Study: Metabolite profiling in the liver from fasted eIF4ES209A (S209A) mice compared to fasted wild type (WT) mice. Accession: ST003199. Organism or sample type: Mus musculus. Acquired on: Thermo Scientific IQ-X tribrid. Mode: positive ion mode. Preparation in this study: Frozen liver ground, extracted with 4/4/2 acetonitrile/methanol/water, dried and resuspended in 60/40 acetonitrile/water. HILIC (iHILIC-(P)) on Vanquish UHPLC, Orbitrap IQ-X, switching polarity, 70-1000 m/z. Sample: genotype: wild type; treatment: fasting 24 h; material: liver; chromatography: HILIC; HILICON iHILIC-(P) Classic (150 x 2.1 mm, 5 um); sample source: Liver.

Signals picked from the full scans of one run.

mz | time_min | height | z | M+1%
314.160 | 5.72 | 1.4e6 | 1 | 13
204.134 | 5.72 | 1.3e6 | 1 | 8
245.161 | 5.72 | 8.2e5 | 1 | 10
136.062 | 5.72 | 4.7e5 | - | -
203.103 | 5.75 | 4.7e5 | 1 | 9
304.176 | 5.77 | 3.1e6 | 1 | 15
148.097 | 5.77 | 9.7e5 | 1 | 6
130.159 | 5.80 | 4.3e6 | 1 | 8
204.087 | 5.80 | 9.3e5 | 1 | 8
122.081 | 5.80 | 6.6e5 | 1 | 4
212.095 | 5.83 | 3.3e7 | 1 | 7
332.171 | 5.83 | 5.4e6 | 1 | 15
129.102 | 5.83 | 4.4e6 | 1 | 6
324.061 | 5.83 | 8.8e5 | 1 | 7
244.129 | 5.83 | 6.9e5 | 1 | 11
218.139 | 5.83 | 6.6e5 | 1 | 11
224.113 | 5.83 | 4.6e5 | - | -
115.050 | 5.85 | 9.8e6 | 1 | 4
133.061 | 5.88 | 1.3e7 | 1 | 4
72.081 | 5.88 | 7.4e6 | 1 | 6
166.072 | 5.88 | 6.5e6 | 1 | 6
90.055 | 5.88 | 3.2e6 | 1 | 3
194.102 | 5.88 | 8.6e5 | 1 | 7
118.086 | 5.90 | 3.2e7 | 1 | 0
119.090 | 5.90 | 1.8e6 | 1 | 2
90.091 | 5.90 | 1.0e6 | 1 | 4
194.085 | 5.93 | 8.6e5 | - | -
244.112 | 5.93 | 4.9e5 | 1 | 11
130.086 | 5.95 | 1.4e7 | 1 | 6
72.081 | 5.95 | 8.8e6 | 1 | 5
147.047 | 5.95 | 2.5e6 | 1 | 6
164.074 | 5.95 | 2.2e6 | 1 | 5
84.081 | 5.95 | 7.1e5 | 1 | 5
153.041 | 6.01 | 2.8e6 | 1 | 5
143.082 | 6.01 | 1.4e6 | 1 | 5
176.128 | 6.01 | 1.3e6 | 1 | 8
210.089 | 6.01 | 1.3e6 | 1 | 6
276.127 | 6.01 | 1.1e6 | 1 | 13
198.124 | 6.01 | 4.5e5 | 1 | 8
224.113 | 6.03 | 2.8e6 | 1 | 8
285.083 | 6.03 | 2.0e6 | 1 | 10
290.160 | 6.03 | 1.2e6 | 1 | 14
240.109 | 6.03 | 8.9e5 | 1 | 11
116.071 | 6.08 | 1.3e8 | 1 | 0
334.186 | 6.08 | 4.2e7 | 1 | 16
160.097 | 6.08 | 1.3e7 | 1 | 8
70.065 | 6.08 | 6.1e6 | 1 | 4
332.171 | 6.08 | 1.3e6 | 1 | 12
124.087 | 6.08 | 1.0e6 | - | -
327.159 | 6.08 | 9.7e5 | 1 | 16
278.142 | 6.08 | 8.2e5 | 1 | 12
113.107 | 6.08 | 7.2e5 | - | -
216.123 | 6.08 | 6.8e5 | 1 | 17
367.144 | 6.08 | 6.5e5 | 1 | 19
400.147 | 6.08 | 6.4e5 | 1 | 13
346.186 | 6.08 | 4.8e5 | 1 | 8
117.074 | 6.11 | 7.6e6 | 1 | 3
116.073 | 6.11 | 2.3e6 | 1 | 14
116.074 | 6.11 | 1.6e6 | - | -
116.075 | 6.11 | 1.1e6 | - | -
116.077 | 6.11 | 4.7e5 | - | -
131.081 | 6.11 | 4.4e5 | - | -
70.065 | 6.13 | 6.6e6 | 1 | 4
302.160 | 6.19 | 7.6e5 | 1 | 13
276.144 | 6.19 | 5.2e5 | 1 | 13
113.107 | 6.21 | 2.9e6 | 1 | 5
284.099 | 6.21 | 2.1e6 | 1 | 11
152.057 | 6.21 | 1.6e6 | 1 | 5
288.144 | 6.24 | 3.1e6 | 1 | 12
282.120 | 6.24 | 7.8e5 | 1 | 12
146.081 | 6.26 | 8.6e6 | 1 | 6
232.118 | 6.26 | 7.3e5 | 1 | 12
209.096 | 6.32 | 1.1e6 | 1 | 6
102.091 | 6.32 | 9.1e5 | 1 | 4
120.102 | 6.32 | 5.1e5 | 1 | 6
290.160 | 6.34 | 1.2e8 | 1 | 15
182.081 | 6.34 | 1.4e7 | 1 | 8
170.092 | 6.34 | 5.1e6 | 1 | 8
165.055 | 6.34 | 2.2e6 | 1 | 9
136.076 | 6.34 | 1.2e6 | 1 | 7
72.539 | 6.34 | 5.8e5 | - | -
72.541 | 6.34 | 5.2e5 | - | -
122.081 | 6.37 | 2.3e7 | 1 | 4
786.164 | 6.37 | 3.8e6 | 1 | 34
104.071 | 6.37 | 3.8e6 | 1 | 4
332.146 | 6.37 | 2.0e6 | 1 | 15
333.170 | 6.37 | 1.4e6 | 1 | 9
378.213 | 6.37 | 1.1e6 | 1 | 15
190.144 | 6.37 | 1.1e6 | 1 | 7
198.089 | 6.39 | 4.9e6 | 1 | 5
189.123 | 6.39 | 1.9e6 | 1 | 10
350.102 | 6.39 | 6.9e5 | 1 | 16
132.102 | 6.42 | 1.0e6 | 1 | 6
332.171 | 6.47 | 3.1e6 | - | -
247.058 | 6.47 | 1.6e6 | - | -
161.092 | 6.47 | 9.2e5 | - | -
247.129 | 6.47 | 6.0e5 | - | -
323.218 | 6.52 | 5.0e6 | - | -
162.120 | 6.52 | 3.4e6 | - | -
162.102 | 6.52 | 1.5e6 | - | -
162.112 | 6.55 | 5.5e8 | 1 | 9
163.110 | 6.55 | 2.1e6 | - | -
103.039 | 6.55 | 1.1e6 | - | -
102.091 | 6.55 | 5.2e5 | - | -
224.113 | 6.60 | 9.7e5 | - | -
104.071 | 6.62 | 5.7e6 | 1 | 10
167.049 | 6.62 | 2.4e6 | - | -
279.119 | 6.62 | 1.1e6 | 1 | 14
160.133 | 6.67 | 3.5e7 | 1 | 7
334.186 | 6.67 | 1.6e7 | 1 | 16
146.118 | 6.67 | 1.5e7 | 1 | 7
104.071 | 6.67 | 1.3e7 | 1 | 4
144.102 | 6.67 | 3.6e6 | 1 | 8
274.111 | 6.67 | 1.5e6 | 1 | 13
259.093 | 6.67 | 1.3e6 | 1 | 11
276.144 | 6.70 | 4.2e7 | 1 | 13
212.095 | 6.70 | 1.7e7 | 1 | 7
129.066 | 6.70 | 9.8e6 | 1 | 6
170.093 | 6.70 | 6.8e6 | 1 | 7
371.114 | 6.70 | 1.3e6 | 1 | 18
124.087 | 6.70 | 1.0e6 | 1 | 8
234.077 | 6.70 | 7.1e5 | - | -
194.085 | 6.70 | 5.7e5 | - | -
582.201 | 6.70 | 5.3e5 | 1 | 27
118.086 | 6.77 | 3.0e7 | 1 | 5
175.108 | 6.77 | 3.2e6 | 1 | 7
100.076 | 6.77 | 2.9e6 | 1 | 5
262.129 | 6.77 | 2.9e6 | 1 | 11
87.044 | 6.77 | 1.7e6 | 1 | 4
252.108 | 6.77 | 1.5e6 | 1 | 10
282.119 | 6.80 | 7.4e5 | - | -
274.188 | 6.80 | 4.4e5 | 1 | 9
350.102 | 6.83 | 2.2e6 | 1 | 8
372.084 | 6.83 | 8.6e5 | 1 | 15
349.118 | 6.85 | 9.8e6 | 1 | 12
248.113 | 6.85 | 8.4e6 | 1 | 10
332.171 | 6.85 | 4.2e6 | 1 | 15
117.066 | 6.88 | 4.6e6 | 1 | 4
322.107 | 6.88 | 8.5e5 | 1 | 13
171.113 | 6.90 | 1.6e6 | - | -
274.111 | 6.90 | 4.9e5 | 1 | 13
90.055 | 6.93 | 5.5e6 | 1 | 3
180.087 | 6.93 | 9.9e5 | - | -
104.071 | 6.95 | 1.7e7 | 1 | 4
184.073 | 6.95 | 2.4e6 | 1 | 5
320.171 | 6.95 | 1.7e6 | 1 | 14
596.217 | 6.95 | 1.7e6 | 1 | 24
284.134 | 6.95 | 1.3e6 | 1 | 10
144.982 | 6.95 | 1.2e6 | - | -
234.134 | 6.95 | 1.0e6 | 1 | 10
134.081 | 6.95 | 6.6e5 | 1 | 5
168.077 | 6.95 | 6.0e5 | - | -
385.130 | 7.03 | 9.5e6 | 1 | 14
188.103 | 7.03 | 2.3e6 | 1 | 6
269.117 | 7.05 | 5.0e5 | 1 | 11
120.065 | 7.08 | 8.8e6 | 1 | 4
501.066 | 7.08 | 5.8e6 | 1 | 11
376.052 | 7.08 | 2.2e6 | 1 | 7
258.110 | 7.08 | 2.2e6 | 1 | 9
102.055 | 7.08 | 1.7e6 | 1 | 4
74.060 | 7.08 | 1.0e6 | 1 | 2
143.048 | 7.08 | 8.2e5 | - | -
127.021 | 7.08 | 5.6e5 | - | -
126.022 | 7.10 | 8.4e7 | 1 | 0
251.037 | 7.10 | 2.5e7 | 1 | 4
626.081 | 7.10 | 4.2e6 | 1 | 15
574.095 | 7.10 | 4.0e6 | 1 | 18
108.011 | 7.10 | 2.1e6 | 1 | 2
127.025 | 7.10 | 1.8e6 | - | -
751.095 | 7.10 | 1.5e6 | 1 | 22
876.110 | 7.10 | 1.4e6 | 1 | 29
129.066 | 7.10 | 7.8e5 | 1 | 5
290.135 | 7.13 | 2.5e7 | 1 | 11
234.097 | 7.13 | 5.8e5 | 1 | 10
161.092 | 7.13 | 5.4e5 | 1 | 8
233.150 | 7.15 | 9.9e5 | 1 | 11
306.155 | 7.18 | 3.6e7 | 1 | 14
241.130 | 7.20 | 8.1e5 | 1 | 11
142.086 | 7.20 | 5.0e5 | - | -
344.147 | 7.23 | 2.4e6 | 1 | 12
191.103 | 7.23 | 1.1e6 | 1 | 9
146.980 | 7.23 | 5.0e5 | - | -
320.091 | 7.23 | 4.2e5 | 1 | 11
350.181 | 7.25 | 2.7e7 | 1 | 17
276.192 | 7.25 | 1.6e6 | 1 | 12
309.129 | 7.28 | 2.2e7 | 1 | 12
132.066 | 7.28 | 1.3e7 | 1 | 5
248.095 | 7.28 | 4.0e6 | 1 | 10
291.119 | 7.28 | 2.0e6 | 1 | 13
252.108 | 7.28 | 1.1e6 | 1 | 12
122.081 | 7.28 | 8.9e5 | 1 | 5
162.076 | 7.28 | 7.5e5 | 1 | 7
86.060 | 7.28 | 7.2e5 | - | -
273.108 | 7.28 | 5.8e5 | 1 | 10
250.111 | 7.30 | 9.9e5 | - | -
441.155 | 7.33 | 7.8e5 | 1 | 13
441.184 | 7.33 | 6.4e5 | - | -
170.058 | 7.33 | 6.0e5 | - | -
245.107 | 7.33 | 4.8e5 | 1 | 12
230.096 | 7.35 | 9.7e7 | 1 | 9
